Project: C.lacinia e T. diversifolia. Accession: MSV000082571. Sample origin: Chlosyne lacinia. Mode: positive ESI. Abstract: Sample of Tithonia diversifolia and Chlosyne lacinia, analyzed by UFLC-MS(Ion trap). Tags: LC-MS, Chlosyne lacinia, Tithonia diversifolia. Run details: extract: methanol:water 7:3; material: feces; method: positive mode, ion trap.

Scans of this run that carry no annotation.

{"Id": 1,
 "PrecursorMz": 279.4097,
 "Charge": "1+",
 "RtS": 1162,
 "ms2": [[149.1457, 28], [201.0850, 7], [205.1398, 20], [219.1440, 100]]}

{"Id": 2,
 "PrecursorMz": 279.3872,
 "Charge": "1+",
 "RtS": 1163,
 "ms2": [[133.1481, 4], [149.0962, 66], [191.1485, 2], [201.0554, 14], [205.0979, 32], [219.1420, 100], [263.1478, 2]]}

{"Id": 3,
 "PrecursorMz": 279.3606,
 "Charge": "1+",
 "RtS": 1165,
 "ms2": [[149.1274, 47], [201.0583, 17], [205.1671, 18], [219.1392, 100], [220.1363, 5], [243.1482, 11], [261.1595, 5]]}

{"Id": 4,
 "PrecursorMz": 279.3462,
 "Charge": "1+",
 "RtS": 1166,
 "ms2": [[149.1307, 66], [191.1078, 4], [201.1545, 12], [205.1698, 16], [219.1250, 100], [238.0227, 2], [261.0921, 9], [277.2416, 3]]}

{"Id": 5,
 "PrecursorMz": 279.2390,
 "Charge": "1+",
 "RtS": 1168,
 "ms2": [[135.1484, 3], [145.1479, 2], [149.1183, 70], [191.1794, 4], [201.1059, 18], [205.1532, 52], [219.1247, 100], [223.1191, 2], [240.2426, 4]]}

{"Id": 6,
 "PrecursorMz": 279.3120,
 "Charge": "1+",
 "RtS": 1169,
 "ms2": [[133.0229, 3], [139.0859, 3], [149.1289, 55], [191.2108, 3], [201.0720, 15], [205.1159, 18], [219.1477, 100], [223.1610, 5], [237.9299, 3], [243.1503, 2]]}

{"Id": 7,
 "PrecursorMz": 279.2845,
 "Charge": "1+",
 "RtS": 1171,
 "ms2": [[131.1483, 3], [149.1204, 64], [173.2198, 7], [201.0417, 15], [205.1241, 29], [219.1073, 100], [237.9609, 12], [256.0389, 4]]}

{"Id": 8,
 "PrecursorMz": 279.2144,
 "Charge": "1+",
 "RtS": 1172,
 "ms2": [[149.1126, 82], [167.2111, 4], [196.1482, 9], [201.1429, 16], [205.1690, 26], [219.1394, 100], [219.9919, 8], [243.1171, 5], [247.1491, 6]]}

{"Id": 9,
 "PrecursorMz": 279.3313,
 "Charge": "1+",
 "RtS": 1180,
 "ms2": [[149.1702, 54], [191.1163, 2], [200.9309, 4], [201.2505, 17], [205.1031, 27], [219.1376, 100], [220.1169, 3], [233.1484, 4], [261.2417, 9]]}

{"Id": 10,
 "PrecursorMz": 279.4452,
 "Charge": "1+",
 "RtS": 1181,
 "ms2": [[135.1794, 3], [149.1161, 84], [159.0859, 3], [197.1478, 4], [201.1637, 18], [205.0977, 45], [219.1379, 100], [221.1173, 5], [223.1332, 12], [243.1081, 3]]}

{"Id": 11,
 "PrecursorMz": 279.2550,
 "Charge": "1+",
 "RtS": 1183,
 "ms2": [[149.1368, 92], [191.1797, 3], [201.1348, 28], [205.1081, 36], [215.2105, 4], [219.1301, 100], [225.0233, 4], [238.0854, 2], [261.2302, 16]]}

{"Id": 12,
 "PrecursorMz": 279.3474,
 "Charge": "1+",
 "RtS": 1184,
 "ms2": [[149.1720, 22], [171.1795, 3], [183.2105, 4], [195.0543, 7], [201.0506, 13], [205.0687, 25], [219.1310, 100]]}

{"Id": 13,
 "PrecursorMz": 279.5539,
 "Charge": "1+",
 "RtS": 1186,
 "ms2": [[119.1170, 4], [149.0789, 48], [150.0860, 3], [201.0832, 17], [205.1633, 14], [215.2734, 3], [219.1348, 100], [220.1217, 2], [221.1795, 2], [261.1762, 11]]}

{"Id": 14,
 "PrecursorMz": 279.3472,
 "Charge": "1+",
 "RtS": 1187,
 "ms2": [[149.1244, 49], [163.1908, 3], [201.1063, 17], [205.1160, 17], [219.1195, 100], [223.1720, 2], [261.1768, 3]]}

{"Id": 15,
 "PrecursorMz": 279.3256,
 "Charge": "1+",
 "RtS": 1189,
 "ms2": [[149.1306, 32], [184.1796, 3], [191.0546, 2], [201.1003, 10], [203.1481, 7], [205.1409, 20], [219.1264, 100]]}

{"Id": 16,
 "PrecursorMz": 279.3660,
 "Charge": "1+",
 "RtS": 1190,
 "ms2": [[149.1033, 59], [150.1789, 3], [191.2153, 5], [201.1233, 15], [205.1094, 39], [219.1494, 100], [261.3008, 13]]}

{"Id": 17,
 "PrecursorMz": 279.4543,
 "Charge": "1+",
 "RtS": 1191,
 "ms2": [[149.1271, 36], [173.0543, 2], [201.1886, 8], [205.1196, 12], [219.1451, 100], [233.0234, 2], [243.2291, 7]]}

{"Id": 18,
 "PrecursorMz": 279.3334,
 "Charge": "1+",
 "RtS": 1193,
 "ms2": [[149.0799, 65], [169.2105, 3], [201.1284, 12], [205.0652, 23], [219.0851, 100], [250.9294, 5]]}

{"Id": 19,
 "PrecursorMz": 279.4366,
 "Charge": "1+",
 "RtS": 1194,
 "ms2": [[135.1797, 3], [149.1536, 37], [201.1800, 14], [205.0888, 17], [219.1210, 100], [223.1577, 6], [235.2420, 2], [237.0855, 4], [242.2108, 4]]}

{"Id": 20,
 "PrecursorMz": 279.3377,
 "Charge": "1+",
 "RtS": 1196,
 "ms2": [[149.1456, 39], [201.1232, 17], [205.1080, 19], [219.1305, 100], [220.2286, 5], [223.0251, 2]]}

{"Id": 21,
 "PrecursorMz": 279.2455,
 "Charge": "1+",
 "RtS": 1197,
 "ms2": [[113.0857, 3], [135.0652, 2], [149.1381, 44], [201.0823, 11], [205.1501, 37], [215.2643, 5], [219.1220, 100], [223.1792, 3], [237.1839, 2], [242.3046, 4], [243.2867, 3]]}

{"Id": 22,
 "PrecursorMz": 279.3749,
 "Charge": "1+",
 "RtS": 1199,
 "ms2": [[149.1565, 38], [171.1793, 3], [191.2419, 3], [201.2251, 14], [204.9671, 18], [205.1900, 13], [219.1146, 100], [221.2409, 3], [261.3203, 3]]}

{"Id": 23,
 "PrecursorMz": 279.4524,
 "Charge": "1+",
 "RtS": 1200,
 "ms2": [[149.1087, 24], [167.1482, 3], [187.1791, 2], [201.1311, 18], [204.8301, 5], [205.1763, 13], [219.1186, 100], [220.0859, 2], [263.1796, 3]]}

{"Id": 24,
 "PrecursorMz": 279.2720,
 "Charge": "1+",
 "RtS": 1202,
 "ms2": [[149.0846, 50], [201.1512, 13], [205.1949, 31], [219.1299, 100], [237.0858, 2]]}

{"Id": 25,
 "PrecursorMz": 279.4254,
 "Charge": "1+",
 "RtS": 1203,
 "ms2": [[149.1168, 44], [201.1705, 17], [205.1027, 25], [219.1142, 100]]}

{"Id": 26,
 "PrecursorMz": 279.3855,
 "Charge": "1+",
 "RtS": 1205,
 "ms2": [[145.1479, 2], [149.1034, 55], [190.1166, 3], [201.1292, 31], [205.1600, 10], [219.1512, 100], [223.2417, 4]]}

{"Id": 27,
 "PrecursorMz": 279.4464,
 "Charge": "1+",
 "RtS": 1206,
 "ms2": [[149.1089, 56], [167.0856, 3], [173.1742, 5], [201.0902, 20], [205.1522, 36], [219.1570, 100], [223.0718, 2]]}

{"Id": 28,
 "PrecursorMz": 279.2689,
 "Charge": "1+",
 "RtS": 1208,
 "ms2": [[149.0848, 69], [167.1238, 6], [190.9918, 2], [200.0237, 3], [201.1585, 44], [205.1682, 41], [219.1775, 100], [223.1481, 11], [243.2009, 13], [248.1184, 15]]}

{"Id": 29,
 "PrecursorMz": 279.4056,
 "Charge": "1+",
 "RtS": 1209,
 "ms2": [[149.0983, 35], [163.1482, 2], [201.1635, 14], [205.0917, 27], [207.1791, 2], [219.1120, 100], [223.1485, 3]]}

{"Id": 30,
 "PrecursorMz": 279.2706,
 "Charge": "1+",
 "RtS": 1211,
 "ms2": [[149.1128, 65], [191.1796, 3], [201.1604, 18], [205.1081, 41], [215.1172, 4], [219.0967, 100], [223.1185, 3], [238.0543, 2], [273.8044, 4]]}

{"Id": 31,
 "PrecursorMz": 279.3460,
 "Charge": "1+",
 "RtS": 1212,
 "ms2": [[149.1393, 45], [201.1024, 13], [205.1664, 9], [219.1474, 100], [221.1483, 3]]}

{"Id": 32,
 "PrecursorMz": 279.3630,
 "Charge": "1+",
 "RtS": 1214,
 "ms2": [[135.1480, 2], [149.1355, 50], [171.0231, 5], [195.2418, 6], [201.1284, 11], [204.8370, 3], [205.1957, 29], [219.1342, 100], [233.2420, 9], [261.1175, 10]]}

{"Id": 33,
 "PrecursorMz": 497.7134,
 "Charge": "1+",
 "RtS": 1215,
 "ms2": [[177.0844, 10], [201.1022, 85], [203.1381, 100], [204.0846, 17], [314.3345, 14], [357.3672, 32], [428.4609, 52], [437.4911, 69], [453.4301, 13], [473.3048, 47], [479.3047, 37]]}

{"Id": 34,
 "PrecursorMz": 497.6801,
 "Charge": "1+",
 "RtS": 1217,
 "ms2": [[201.1077, 47], [203.1641, 100], [213.2108, 14], [217.0547, 7], [222.2733, 40], [335.3042, 16], [336.3983, 16], [377.3228, 22], [437.4485, 54], [438.3383, 9], [479.8354, 13], [485.9609, 55]]}

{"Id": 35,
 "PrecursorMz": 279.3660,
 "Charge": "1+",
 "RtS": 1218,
 "ms2": [[149.1338, 52], [201.1350, 13], [205.1714, 18], [215.1483, 4], [219.1175, 100]]}

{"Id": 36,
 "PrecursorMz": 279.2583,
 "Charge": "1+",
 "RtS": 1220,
 "ms2": [[149.1202, 45], [173.1127, 5], [201.0987, 21], [205.1389, 24], [219.1153, 100], [238.1074, 6], [258.3045, 7], [265.0855, 7]]}

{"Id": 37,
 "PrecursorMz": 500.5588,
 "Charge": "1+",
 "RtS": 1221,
 "ms2": [[161.1451, 4], [163.1629, 9], [189.2399, 5], [193.1793, 5], [201.2440, 35], [203.2570, 14], [215.2246, 48], [217.2585, 9], [219.2277, 6], [229.2828, 27], [233.2437, 5], [243.2226, 16], [255.2121, 4], [257.2772, 6], [275.3090, 7], [285.3177, 100], [303.3513, 33], [321.3015, 6], [347.3048, 5], [351.2468, 4], [457.2734, 7], [482.4895, 12]]}

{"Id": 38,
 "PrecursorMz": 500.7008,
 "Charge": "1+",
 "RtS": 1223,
 "ms2": [[145.1404, 13], [161.1295, 17], [165.1794, 6], [173.1808, 18], [177.2014, 15], [187.2029, 14], [189.2200, 26], [201.2339, 39], [215.2475, 46], [219.2234, 20], [227.1795, 7], [231.2056, 10], [233.2638, 11], [247.2680, 7], [257.2734, 17], [285.2920, 100], [297.3050, 9], [303.3591, 68], [327.2837, 12], [333.2126, 13], [338.3983, 6], [377.2735, 11]]}

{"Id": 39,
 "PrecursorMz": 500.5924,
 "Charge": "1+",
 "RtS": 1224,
 "ms2": [[158.1167, 9], [173.1031, 20], [175.2251, 21], [177.2243, 16], [187.2041, 17], [189.2407, 22], [203.1953, 11], [211.1483, 6], [215.2583, 100], [219.1802, 13], [229.2321, 44], [247.2109, 9], [255.2733, 7], [263.2734, 7], [275.2733, 8], [285.3571, 81], [303.3498, 33], [313.1853, 10], [338.3056, 6], [401.3045, 8], [476.9921, 8], [482.3983, 7]]}

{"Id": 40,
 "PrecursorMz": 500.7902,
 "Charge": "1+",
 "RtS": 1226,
 "ms2": [[143.1794, 10], [147.0876, 7], [159.1923, 17], [163.1695, 8], [173.2082, 13], [175.2207, 6], [177.2032, 11], [179.2108, 5], [193.2149, 5], [203.2442, 15], [215.2413, 46], [229.2313, 24], [233.2735, 5], [245.2180, 5], [285.3311, 100], [286.2422, 5], [303.3257, 39], [325.3043, 4], [370.2422, 7], [411.3672, 13], [417.2428, 6], [453.8985, 9]]}

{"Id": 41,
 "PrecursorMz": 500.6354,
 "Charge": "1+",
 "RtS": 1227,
 "ms2": [[145.0866, 43], [147.1865, 37], [149.1864, 31], [161.1464, 29], [173.1143, 30], [175.1474, 22], [187.2420, 47], [189.1192, 18], [193.2081, 13], [201.1978, 94], [205.1801, 15], [207.2124, 41], [215.2477, 100], [223.1796, 14], [229.2387, 72], [233.2819, 21], [239.2420, 11], [262.0853, 13], [271.3043, 20], [295.3356, 30], [303.3643, 61], [447.4609, 18]]}

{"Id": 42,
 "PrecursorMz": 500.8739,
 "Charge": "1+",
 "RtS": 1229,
 "ms2": [[147.1794, 13], [159.1833, 48], [163.1993, 35], [187.1964, 24], [201.2543, 54], [203.1659, 18], [215.2655, 71], [217.2731, 11], [229.2642, 59], [233.2486, 16], [245.3043, 9], [259.2501, 7], [275.3046, 7], [285.3124, 100], [286.3267, 6], [301.3356, 8], [303.3480, 64], [320.1172, 6], [339.0861, 9], [343.2733, 9], [345.1682, 8], [482.5152, 10]]}

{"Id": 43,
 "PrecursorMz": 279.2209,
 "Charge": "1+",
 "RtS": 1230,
 "ms2": [[143.0544, 3], [149.1383, 94], [191.2105, 8], [201.0839, 42], [204.8948, 15], [205.1719, 23], [219.1257, 100], [221.0756, 13], [243.1790, 5]]}

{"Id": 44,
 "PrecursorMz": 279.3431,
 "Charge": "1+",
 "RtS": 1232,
 "ms2": [[149.1116, 35], [201.1371, 17], [205.1035, 32], [219.1171, 100]]}

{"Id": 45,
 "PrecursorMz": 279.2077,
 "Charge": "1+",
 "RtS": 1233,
 "ms2": [[149.1111, 59], [201.0841, 11], [205.1706, 13], [215.2420, 2], [219.1115, 100], [243.2420, 7]]}

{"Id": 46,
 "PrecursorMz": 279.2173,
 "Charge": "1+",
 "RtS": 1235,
 "ms2": [[133.0546, 4], [149.1235, 61], [201.0986, 35], [202.0243, 2], [205.1447, 7], [219.1423, 100], [223.2734, 4], [260.7414, 2], [261.2330, 3]]}

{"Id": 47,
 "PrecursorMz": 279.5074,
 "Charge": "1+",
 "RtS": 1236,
 "ms2": [[149.1237, 58], [201.1152, 18], [205.1169, 13], [219.1416, 100], [220.1482, 3], [223.1798, 2]]}

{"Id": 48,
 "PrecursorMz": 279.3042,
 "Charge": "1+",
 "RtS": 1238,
 "ms2": [[149.1297, 41], [201.1045, 15], [204.7751, 2], [205.0589, 20], [205.1965, 3], [219.1279, 100], [250.2105, 2]]}

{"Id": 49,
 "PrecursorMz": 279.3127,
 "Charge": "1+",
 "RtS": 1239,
 "ms2": [[149.1429, 24], [201.1160, 16], [204.0873, 3], [205.1714, 13], [219.1392, 100], [223.0234, 3]]}

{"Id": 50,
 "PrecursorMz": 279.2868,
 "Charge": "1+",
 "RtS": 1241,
 "ms2": [[149.0847, 28], [189.2418, 2], [201.1643, 3], [203.8781, 4], [205.1030, 36], [219.1363, 100], [261.2384, 3]]}

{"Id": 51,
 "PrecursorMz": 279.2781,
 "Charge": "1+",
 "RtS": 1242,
 "ms2": [[149.1143, 35], [201.0582, 9], [205.1226, 15], [219.1365, 100], [220.1794, 5], [223.1203, 4], [237.8357, 3]]}

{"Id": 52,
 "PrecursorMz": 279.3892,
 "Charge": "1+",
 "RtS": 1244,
 "ms2": [[149.0921, 65], [201.1123, 10], [205.0981, 35], [219.1228, 100], [237.8671, 3], [261.2468, 9]]}

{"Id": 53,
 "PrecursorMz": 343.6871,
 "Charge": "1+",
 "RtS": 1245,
 "ms2": [[131.0565, 4], [135.1678, 4], [151.1788, 6], [163.2030, 10], [175.2092, 5], [187.2012, 2], [189.1763, 3], [195.1208, 4], [207.1901, 5], [271.3332, 19], [289.3505, 30], [305.2107, 5], [307.3050, 77], [325.3263, 100], [327.2873, 6]]}

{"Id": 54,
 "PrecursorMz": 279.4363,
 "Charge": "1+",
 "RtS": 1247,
 "ms2": [[149.1296, 37], [201.1335, 20], [204.9031, 5], [205.2123, 19], [219.1167, 100], [223.0546, 3], [261.2642, 9]]}

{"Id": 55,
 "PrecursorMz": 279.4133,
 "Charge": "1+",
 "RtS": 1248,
 "ms2": [[149.1528, 49], [167.0162, 3], [201.1380, 26], [205.1569, 19], [219.1385, 100], [221.1171, 3], [223.1672, 4], [243.2969, 12], [261.3037, 12]]}

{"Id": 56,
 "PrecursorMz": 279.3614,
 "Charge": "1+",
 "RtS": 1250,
 "ms2": [[147.1283, 4], [149.1465, 39], [163.1165, 2], [172.9493, 4], [173.2004, 5], [201.2268, 8], [204.9844, 19], [205.1748, 10], [219.1575, 100], [223.0997, 5], [233.1482, 5], [242.1485, 2], [243.2909, 23], [276.8677, 3]]}

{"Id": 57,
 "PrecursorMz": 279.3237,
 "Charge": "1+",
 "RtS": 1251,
 "ms2": [[145.1479, 2], [149.1237, 37], [173.1970, 8], [187.1485, 2], [191.2438, 4], [201.1340, 9], [205.0907, 18], [219.1514, 100], [235.1484, 3], [236.1173, 2], [242.0857, 6], [243.2378, 10], [261.2648, 13]]}

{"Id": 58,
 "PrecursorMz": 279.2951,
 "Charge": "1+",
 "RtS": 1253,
 "ms2": [[111.1484, 3], [149.0844, 60], [169.1165, 2], [195.0858, 4], [201.1098, 13], [205.1367, 35], [219.1060, 100], [223.1518, 4], [235.1795, 9], [243.2274, 9], [249.2732, 4], [261.3170, 11]]}

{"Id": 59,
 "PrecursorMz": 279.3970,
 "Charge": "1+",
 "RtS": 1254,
 "ms2": [[121.1019, 4], [145.1421, 2], [149.1185, 34], [161.1997, 3], [163.2105, 2], [165.1927, 4], [191.0546, 4], [195.0276, 4], [195.2516, 3], [201.0789, 16], [205.1060, 31], [205.2622, 4], [219.1325, 100], [223.1712, 6], [243.2648, 4], [261.0898, 6], [261.2967, 9]]}

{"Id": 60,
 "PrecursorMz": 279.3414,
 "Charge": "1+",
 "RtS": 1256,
 "ms2": [[139.1794, 2], [149.1501, 21], [173.1169, 2], [193.2103, 2], [201.2011, 7], [205.1042, 26], [219.1324, 100], [261.1796, 3]]}
